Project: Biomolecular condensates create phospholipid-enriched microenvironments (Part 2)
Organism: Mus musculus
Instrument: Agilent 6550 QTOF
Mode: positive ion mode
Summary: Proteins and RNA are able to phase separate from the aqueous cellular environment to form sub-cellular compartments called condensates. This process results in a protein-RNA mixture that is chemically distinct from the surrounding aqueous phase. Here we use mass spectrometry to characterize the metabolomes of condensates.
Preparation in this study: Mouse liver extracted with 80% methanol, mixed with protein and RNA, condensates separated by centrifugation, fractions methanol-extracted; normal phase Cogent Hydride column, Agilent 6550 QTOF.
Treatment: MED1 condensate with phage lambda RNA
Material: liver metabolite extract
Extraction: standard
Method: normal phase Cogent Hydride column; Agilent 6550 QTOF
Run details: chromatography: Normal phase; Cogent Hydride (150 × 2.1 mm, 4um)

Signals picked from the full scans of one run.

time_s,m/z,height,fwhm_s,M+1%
76,914.4,3.7e4,4,55
76,773.6,1.6e4,6,-
76,739.4,1.6e4,5,-
76,907.3,1.5e4,4,-
76,900.4,1.0e4,4,-
76,714.6,9.6e3,6,-
77,1178.5,3.9e4,9,-
77,711.3,1.8e4,6,-
78,219.2,1.2e4,8,-
78,1201.4,8.8e3,5,-
78,1191.5,7.1e3,5,-
79,623.4,4.9e4,5,39
79,902.9,4.4e4,5,-
79,1342.9,3.6e4,4,96
79,31.6,2.2e4,4,-
79,31.5,2.0e4,4,-
79,31.6,1.7e4,4,-
79,607.4,1.4e4,6,-
80,492.3,4.5e4,6,38
80,708.5,3.6e4,9,55
80,638.3,2.6e4,7,-
80,923.3,2.3e4,9,-
80,586.4,2.0e4,6,-
80,569.4,1.5e4,4,-
80,1179.5,1.5e4,7,-
81,930.4,2.1e4,9,59
81,1152.4,1.7e4,8,67
81,583.4,1.6e4,5,-
81,518.4,1.5e4,5,-
81,363.3,1.2e4,5,-
82,313.3,4.2e4,4,-
82,281.2,3.9e4,5,-
82,353.3,3.4e4,6,-
82,381.3,3.0e4,8,35
82,251.0,2.3e4,4,-
82,461.4,2.3e4,4,-
82,414.4,1.9e4,4,-
82,436.3,1.5e4,4,-
82,403.3,1.5e4,7,-
82,321.3,1.3e4,5,-
82,427.4,1.2e4,5,-
82,483.3,1.2e4,4,-
82,512.4,1.2e4,4,-
82,490.3,1.1e4,4,-
82,127.1,1.1e4,7,-
82,558.4,1.1e4,4,-
83,436.3,4.9e4,6,-
83,279.2,4.8e4,6,-
83,314.3,3.9e4,6,-
83,91.1,3.7e4,7,-
83,327.3,3.2e4,6,-
83,294.2,3.2e4,4,-
83,584.4,3.1e4,5,34
83,370.3,3.0e4,20,-
83,343.2,2.8e4,3,-
83,367.3,2.7e4,9,-
83,263.2,2.7e4,10,-
83,355.3,2.7e4,7,-
83,369.3,2.4e4,16,-
83,221.1,2.4e4,3,-
83,402.3,2.3e4,17,-
83,370.3,2.1e4,3,-
83,223.1,2.1e4,19,-
83,343.3,1.9e4,4,-
83,351.2,1.9e4,5,-
83,309.2,1.8e4,4,-
83,398.4,1.7e4,4,-
83,383.0,1.2e4,11,-
83,418.3,9.9e3,4,-
83,467.4,8.5e3,4,-
84,133.1,4.0e4,5,-
84,325.2,3.7e4,6,-
84,149.1,2.4e4,7,-
84,251.2,2.3e4,11,-
84,398.3,2.2e4,5,-
84,416.3,2.1e4,7,-
84,465.3,1.8e4,12,-
84,171.1,1.6e4,5,-
84,448.3,1.5e4,4,-
84,365.3,1.4e4,5,-
84,428.4,1.3e4,5,-
85,408.3,1.9e4,12,-
86,414.2,2.6e4,8,-
86,539.4,1.8e4,4,-
87,321.3,3.7e4,7,-
87,323.3,2.6e4,9,-
87,703.7,2.4e4,4,-
87,450.3,1.8e4,9,-
87,500.4,1.4e4,12,-
88,281.2,4.8e4,10,-
88,242.2,4.5e4,14,-
88,242.2,4.2e4,9,-
88,95.1,4.1e4,20,-
88,431.4,3.3e4,8,-
88,224.2,3.2e4,5,-
88,175.1,2.7e4,15,-
88,309.2,2.5e4,21,-
88,170.1,2.1e4,4,-
88,1000.8,2.0e4,5,70
88,277.2,1.6e4,9,-
89,496.4,4.7e4,4,-
89,472.3,4.3e4,5,-
89,267.2,3.8e4,17,-
89,673.7,3.0e4,5,-
89,109.1,2.9e4,14,-
89,511.2,2.7e4,5,-
89,200.2,2.5e4,7,-
89,648.6,2.1e4,4,-
89,390.3,1.8e4,5,-
90,288.1,4.2e4,5,-
90,423.1,4.1e4,6,-
90,416.2,3.9e4,10,-
90,384.3,3.8e4,10,40
90,283.2,2.7e4,10,-
90,372.3,2.4e4,12,-
90,212.2,2.2e4,9,-
90,574.4,2.2e4,4,-
90,216.2,1.8e4,8,-
90,349.2,1.4e4,5,-
90,544.4,1.3e4,4,-
91,227.1,4.7e4,17,-
91,263.2,3.9e4,12,-
91,364.3,3.7e4,5,-
91,105.1,3.7e4,7,-
91,379.2,3.5e4,6,38
91,412.4,3.4e4,6,-
91,348.3,3.3e4,5,-
91,326.3,3.0e4,7,-
91,335.3,2.2e4,8,-
91,143.1,1.9e4,6,-
91,197.1,1.7e4,12,-
91,107.1,1.4e4,9,-
91,93.1,1.2e4,4,-
92,324.3,4.9e4,6,-
92,382.2,4.3e4,7,41
92,274.2,4.0e4,10,-
92,240.2,3.0e4,7,-
92,253.2,2.9e4,15,-
92,316.2,2.4e4,12,-
92,422.3,2.3e4,8,-
92,584.4,2.3e4,4,-
92,305.1,2.3e4,7,-
92,346.3,2.2e4,12,-
92,315.2,2.0e4,12,-
92,642.4,2.0e4,4,-
92,374.2,1.7e4,11,-
92,281.2,1.6e4,10,-
92,185.1,1.4e4,9,-
92,165.1,1.2e4,6,-
93,398.3,4.8e4,5,30
93,271.2,4.5e4,7,-
93,280.2,3.7e4,8,-
93,285.2,3.7e4,22,-
93,239.2,3.7e4,9,-
93,135.1,3.6e4,8,-
93,384.3,3.5e4,10,-
93,121.1,3.5e4,5,-
93,436.4,2.9e4,6,-
93,223.2,2.6e4,12,-
93,318.2,2.6e4,12,-
93,356.3,2.3e4,10,-
93,225.2,2.3e4,11,-
93,121.1,2.2e4,9,-
93,322.3,2.1e4,10,-
93,358.3,2.1e4,12,-
93,325.3,1.9e4,11,-
93,335.2,1.5e4,10,-
93,286.2,1.5e4,8,-
93,221.2,1.4e4,10,-
93,291.2,1.4e4,5,-
93,179.1,1.3e4,11,-
93,259.2,1.3e4,7,-
93,326.2,1.2e4,9,-
94,400.2,4.7e4,13,-
94,308.3,4.4e4,8,-
94,294.2,4.3e4,4,-
94,299.3,4.2e4,13,-
94,540.4,4.2e4,7,47
94,383.3,4.2e4,6,38
94,353.2,4.2e4,19,-
94,283.2,4.1e4,12,-
94,313.2,4.0e4,18,-
94,277.2,3.9e4,6,-
94,391.3,3.9e4,5,-
94,253.2,3.7e4,11,-
94,97.1,3.6e4,14,-
94,424.3,3.5e4,8,-
94,369.3,3.3e4,11,-
94,151.1,3.1e4,7,-
94,213.2,3.1e4,12,-
94,257.2,2.9e4,10,-
94,598.4,2.9e4,5,-
94,237.2,2.3e4,11,-
94,452.4,2.3e4,6,-
94,542.4,2.2e4,6,-
94,179.1,2.1e4,14,-
94,656.5,2.1e4,6,-
94,260.1,2.1e4,12,-
94,360.3,2.0e4,10,-
94,374.3,2.0e4,11,-
